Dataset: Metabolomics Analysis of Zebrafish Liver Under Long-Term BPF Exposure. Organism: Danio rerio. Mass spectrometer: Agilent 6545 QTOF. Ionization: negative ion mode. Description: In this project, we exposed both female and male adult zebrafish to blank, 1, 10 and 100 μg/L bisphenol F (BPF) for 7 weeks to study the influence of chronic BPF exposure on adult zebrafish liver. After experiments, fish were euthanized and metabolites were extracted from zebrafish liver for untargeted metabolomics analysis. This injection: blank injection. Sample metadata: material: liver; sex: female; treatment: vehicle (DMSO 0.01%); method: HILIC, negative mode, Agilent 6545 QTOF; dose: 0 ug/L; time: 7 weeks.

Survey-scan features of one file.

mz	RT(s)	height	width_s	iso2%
119.0	31	1.0e4	12	-
84.0	39	1.0e3	26	-
89.0	41	9.4e2	18	-
208.9	42	9.7e2	17	-
343.1	42	4.7e2	16	-
95.0	43	2.2e4	72	-
87.0	44	5.5e2	42	-
173.0	45	3.8e3	18	-
414.9	45	8.5e2	16	-
171.0	45	6.9e2	19	-
335.9	45	6.6e2	16	-
143.1	45	6.2e2	12	-
474.8	46	1.0e3	15	-
101.1	46	4.7e2	11	-
104.0	47	2.3e3	21	-
258.9	47	6.7e2	17	-
83.0	47	5.9e2	20	-
336.9	49	2.8e3	18	-
396.9	49	7.8e2	16	-
169.1	49	6.2e2	17	-
154.9	49	5.9e2	17	-
135.9	49	5.5e2	15	-
683.3	53	4.4e3	4	-
509.3	54	1.1e5	5	4
507.3	54	1.8e3	5	-
495.3	54	6.8e2	4	-
485.1	54	5.7e2	22	-
865.5	55	8.3e4	5	11
489.3	55	1.6e3	6	-
525.3	55	1.0e3	5	-
499.1	55	5.8e2	6	-
325.2	56	1.5e4	5	4
339.2	56	9.2e3	6	-
265.1	56	4.8e3	6	-
279.2	56	2.8e3	5	-
747.5	56	2.5e3	5	-
773.5	56	2.2e3	6	-
298.9	56	1.7e3	7	-
771.5	56	8.2e2	5	-
745.5	56	6.1e2	4	-
535.3	56	4.8e2	6	-
311.2	57	1.6e4	6	4
297.2	57	5.0e3	6	7
473.3	57	4.5e3	8	-
321.2	57	3.9e3	5	-
434.2	57	1.7e3	7	-
497.3	57	1.2e3	7	-
590.4	57	7.8e2	6	-
591.4	57	7.2e2	8	-
388.2	57	6.5e2	4	-
309.2	57	6.2e2	9	-
143.1	57	5.5e2	15	-
284.3	58	1.1e4	3	-
605.4	58	4.9e3	5	-
362.2	58	2.8e3	6	-
229.1	58	1.9e3	5	-
408.2	58	1.1e3	6	-
386.2	58	8.1e2	6	-
719.5	58	7.4e2	5	-
269.2	58	7.0e2	10	-
355.3	58	5.4e2	4	-
337.3	58	5.3e2	5	-
869.5	58	4.9e2	8	-
327.2	59	1.9e5	6	11
281.2	59	9.3e4	7	-
249.0	59	4.2e4	28	-
883.5	59	3.0e4	6	-
301.2	59	3.0e4	6	19
881.5	59	1.9e4	6	-
513.3	59	1.9e4	6	-
885.5	59	1.5e4	6	10
834.5	59	1.2e4	7	16
806.5	59	5.1e3	8	21
879.5	59	2.3e3	6	-
909.5	59	2.0e3	7	-
307.3	59	1.7e3	6	-
907.5	59	1.6e3	5	-
305.2	59	1.5e3	7	-
499.3	59	1.2e3	6	-
305.2	59	1.0e3	6	-
911.6	59	9.2e2	8	-
832.5	59	8.5e2	5	-
905.5	59	7.6e2	7	-
357.3	59	6.0e2	5	-
355.3	59	5.2e2	6	-
335.1	59	4.9e2	5	-
903.5	59	4.8e2	4	-
279.2	60	5.9e4	7	-
429.4	60	5.6e3	5	-
697.3	60	4.1e3	5	-
855.5	60	3.7e3	7	-
309.2	60	3.0e3	5	23
454.2	60	2.6e3	6	-
857.5	60	2.6e3	8	-
859.5	60	1.1e3	8	-
833.5	60	8.0e2	8	-
255.2	61	2.1e5	8	1
253.2	61	4.0e3	5	-
277.2	61	2.4e3	6	-
378.2	61	8.6e2	5	-
